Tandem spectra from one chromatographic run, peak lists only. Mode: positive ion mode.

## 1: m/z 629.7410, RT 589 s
ABUNDANT [50-100%]: m/z 629.739
LESS ABUNDANT [15-50%]: m/z 627.456
LOW ABUNDANCE [0-15%]: m/z 90.975; 158.959; 164.913; 226.946; 373.200; 389.243; 505.317; 561.398; 626.467; 627.310; 627.894; 628.148

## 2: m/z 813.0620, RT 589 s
ABUNDANT [50-100%]: m/z 117.089; 175.129; 389.241; 447.283; 505.322; 563.363; 621.403; 679.444
LESS ABUNDANT [15-50%]: m/z 99.078; 157.100; 157.120; 186.120; 215.142; 233.169; 331.201; 448.288; 506.321; 622.408; 680.447; 737.483; 738.488; 795.529

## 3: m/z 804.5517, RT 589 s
ABUNDANT [50-100%]: m/z 117.087; 175.129; 389.242; 447.284; 505.325; 563.362; 621.402; 679.448; 737.485; 800.519; 801.020; 801.526
LESS ABUNDANT [15-50%]: m/z 115.074; 157.098; 157.119; 186.120; 313.193; 506.324; 738.492; 795.525; 800.852; 801.183

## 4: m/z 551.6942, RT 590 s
ABUNDANT [50-100%]: m/z 551.693
LOW ABUNDANCE [0-15%]: m/z 142.935; 216.916; 218.913; 380.236; 389.243; 447.280; 510.366; 534.453; 548.435; 548.465; 549.310; 549.406; 549.464; 549.521

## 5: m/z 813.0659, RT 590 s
ABUNDANT [50-100%]: m/z 117.088; 175.129; 186.119; 389.243; 447.282; 505.321; 563.365; 621.404; 679.445; 737.487; 795.525
LESS ABUNDANT [15-50%]: m/z 157.101; 157.119; 233.169; 313.191; 331.202; 448.292; 506.320; 564.363; 622.409; 680.445; 809.546

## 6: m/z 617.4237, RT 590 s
ABUNDANT [50-100%]: m/z 614.732; 615.066; 615.403; 617.423
LESS ABUNDANT [15-50%]: m/z 333.158; 539.990; 615.736
LOW ABUNDANCE [0-15%]: m/z 164.916; 331.143; 332.147; 334.163; 393.960; 413.969; 415.957; 455.978; 475.982; 477.977; 558.005; 614.382; 614.438; 614.487; 615.919

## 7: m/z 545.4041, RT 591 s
ABUNDANT [50-100%]: m/z 261.139; 545.405
LESS ABUNDANT [15-50%]: m/z 262.142; 444.373
LOW ABUNDANCE [0-15%]: m/z 175.128; 239.119; 263.152; 313.193; 337.097; 351.222; 380.242; 389.244; 409.255; 445.376; 447.286; 505.333; 526.461; 542.338; 542.383; 542.433; 543.388; 543.511

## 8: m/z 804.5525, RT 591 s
ABUNDANT [50-100%]: m/z 801.021; 801.523
LESS ABUNDANT [15-50%]: m/z 117.088; 175.129; 313.191; 389.242; 447.282; 505.322; 563.368; 621.404; 679.444; 737.487; 800.519; 800.847; 802.024
LOW ABUNDANCE [0-15%]: m/z 99.077; 186.119; 233.169; 331.202; 622.413; 795.522; 802.532

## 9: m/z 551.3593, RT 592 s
ABUNDANT [50-100%]: m/z 551.359
LOW ABUNDANCE [0-15%]: m/z 142.935; 264.259; 447.284; 505.321; 534.448; 535.459; 548.412; 548.469; 549.396; 549.467

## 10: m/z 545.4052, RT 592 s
ABUNDANT [50-100%]: m/z 261.140; 545.404
LESS ABUNDANT [15-50%]: m/z 262.144
LOW ABUNDANCE [0-15%]: m/z 117.087; 239.116; 263.143; 337.094; 389.244; 409.259; 444.376; 445.376; 447.282; 505.326; 542.412; 543.389

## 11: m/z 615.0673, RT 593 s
ABUNDANT [50-100%]: m/z 615.068
LESS ABUNDANT [15-50%]: m/z 333.160; 612.516
LOW ABUNDANCE [0-15%]: m/z 90.976; 164.916; 223.092; 226.943; 261.139; 293.170; 331.142; 469.308; 563.358; 611.398; 611.447; 611.502; 612.383; 612.417; 612.467; 613.329; 613.422; 613.521

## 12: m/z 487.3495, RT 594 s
ABUNDANT [50-100%]: m/z 485.349; 487.350
LESS ABUNDANT [15-50%]: m/z 100.109; 201.084
LOW ABUNDANCE [0-15%]: m/z 80.946; 90.972; 158.959; 202.088; 226.947; 240.911; 386.369; 484.441

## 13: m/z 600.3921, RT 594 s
ABUNDANT [50-100%]: m/z 600.395
LESS ABUNDANT [15-50%]: m/z 317.164; 597.434; 598.483
LOW ABUNDANCE [0-15%]: m/z 158.960; 195.134; 226.948; 261.101; 315.149; 318.171; 324.196; 337.095; 341.204; 343.179; 365.129; 469.315; 470.312; 493.408; 551.454; 597.299

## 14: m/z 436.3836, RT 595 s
ABUNDANT [50-100%]: m/z 436.383
LOW ABUNDANCE [0-15%]: m/z 184.885; 333.268; 434.368

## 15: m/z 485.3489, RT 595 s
ABUNDANT [50-100%]: m/z 201.082; 485.347
LESS ABUNDANT [15-50%]: m/z 100.109; 216.919; 483.420
LOW ABUNDANCE [0-15%]: m/z 90.974; 119.084; 158.959; 202.087; 226.946; 465.409; 482.412; 482.521; 483.326; 483.385

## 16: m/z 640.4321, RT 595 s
ABUNDANT [50-100%]: m/z 640.432
LOW ABUNDANCE [0-15%]: m/z 158.960; 164.915; 226.949; 267.147; 335.181; 385.183; 469.315; 513.469; 614.730; 615.065; 619.440; 637.339; 637.418; 637.473; 637.934; 638.371; 638.434; 638.483; 638.548

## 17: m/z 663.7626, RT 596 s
ABUNDANT [50-100%]: m/z 663.766
LOW ABUNDANCE [0-15%]: m/z 226.946; 311.289; 403.240; 469.314; 470.318; 584.391; 629.390; 632.158; 660.441; 660.494; 661.450; 661.835; 661.877

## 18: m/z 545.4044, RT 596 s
ABUNDANT [50-100%]: m/z 261.140; 545.405
LESS ABUNDANT [15-50%]: m/z 262.145
LOW ABUNDANCE [0-15%]: m/z 145.130; 259.124; 263.150; 337.095; 389.292; 409.260; 447.285; 485.359; 542.367; 542.442; 543.381; 543.463; 543.509

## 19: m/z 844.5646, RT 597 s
ABUNDANT [50-100%]: m/z 844.564
LOW ABUNDANCE [0-15%]: m/z 117.088; 175.128; 186.119; 389.241; 447.282; 505.320; 563.365; 621.397; 679.440; 737.483; 815.538; 816.047; 816.553; 819.875

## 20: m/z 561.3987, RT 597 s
ABUNDANT [50-100%]: m/z 561.400
LOW ABUNDANCE [0-15%]: m/z 158.957; 159.147; 218.917; 226.946; 240.911; 275.117; 308.895; 380.241; 389.247; 409.264; 445.382; 447.282; 546.454; 553.355; 558.421; 558.529; 559.327; 559.383; 559.505

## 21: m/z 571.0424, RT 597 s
ABUNDANT [50-100%]: m/z 571.042
LOW ABUNDANCE [0-15%]: m/z 143.104; 158.958; 164.917; 186.146; 226.943; 227.947; 261.104; 315.148; 316.152; 317.157; 319.181; 337.100; 343.210; 365.133; 417.329; 447.284; 505.316; 568.380; 568.435; 569.306; 569.410

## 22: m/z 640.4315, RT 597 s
ABUNDANT [50-100%]: m/z 640.432
LOW ABUNDANCE [0-15%]: m/z 164.916; 337.102; 390.838; 469.314; 571.416; 603.423; 636.505; 637.397; 637.483; 637.549; 637.929; 638.437; 638.488; 638.541

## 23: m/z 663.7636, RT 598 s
ABUNDANT [50-100%]: m/z 663.763
LOW ABUNDANCE [0-15%]: m/z 157.094; 158.962; 226.945; 320.858; 403.239; 469.307; 646.499; 649.070; 660.455; 660.517; 660.726; 660.930; 661.388; 661.450; 661.534; 661.881

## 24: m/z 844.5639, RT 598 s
ABUNDANT [50-100%]: m/z 844.564
LOW ABUNDANCE [0-15%]: m/z 389.242; 447.281; 505.323; 563.369; 621.407; 679.444; 737.487

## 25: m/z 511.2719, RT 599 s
ABUNDANT [50-100%]: m/z 142.935; 508.570
LESS ABUNDANT [15-50%]: m/z 508.445; 509.389; 509.446; 509.572
LOW ABUNDANCE [0-15%]: m/z 90.975; 125.092; 144.101; 144.932; 227.146; 240.911; 490.426; 491.434; 494.437; 509.243; 509.292

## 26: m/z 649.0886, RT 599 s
ABUNDANT [50-100%]: m/z 337.097; 649.089
LESS ABUNDANT [15-50%]: m/z 338.100
LOW ABUNDANCE [0-15%]: m/z 142.935; 164.916; 226.943; 232.903; 355.272; 645.476; 646.479; 647.381; 647.448

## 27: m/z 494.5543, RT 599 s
ABUNDANT [50-100%]: m/z 494.555
LESS ABUNDANT [15-50%]: m/z 476.414
LOW ABUNDANCE [0-15%]: m/z 90.974; 122.095; 158.961; 226.944; 250.244; 386.368; 477.418; 478.429; 491.431; 492.373; 492.441

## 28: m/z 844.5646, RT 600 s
ABUNDANT [50-100%]: m/z 844.565
LOW ABUNDANCE [0-15%]: m/z 117.088; 389.242; 447.284; 505.323; 563.363; 621.406; 679.446

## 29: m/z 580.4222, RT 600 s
ABUNDANT [50-100%]: m/z 580.424
LESS ABUNDANT [15-50%]: m/z 164.916; 194.076; 577.467; 578.470
LOW ABUNDANCE [0-15%]: m/z 142.935; 149.056; 162.053; 165.049; 167.066; 195.082; 267.148; 284.286; 323.251; 337.101; 386.368; 387.374; 550.412; 551.419; 562.412; 563.414; 564.517

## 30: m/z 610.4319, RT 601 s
ABUNDANT [50-100%]: m/z 610.433
LESS ABUNDANT [15-50%]: m/z 224.086; 386.369
LOW ABUNDANCE [0-15%]: m/z 167.067; 193.045; 195.061; 197.073; 207.061; 225.091; 317.164; 337.100; 387.370; 580.430; 592.424; 593.418; 594.417; 606.527; 607.444; 607.526; 608.431; 608.484; 608.534

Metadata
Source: Homo sapiens
Acquired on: impact
Material: Stool
Method: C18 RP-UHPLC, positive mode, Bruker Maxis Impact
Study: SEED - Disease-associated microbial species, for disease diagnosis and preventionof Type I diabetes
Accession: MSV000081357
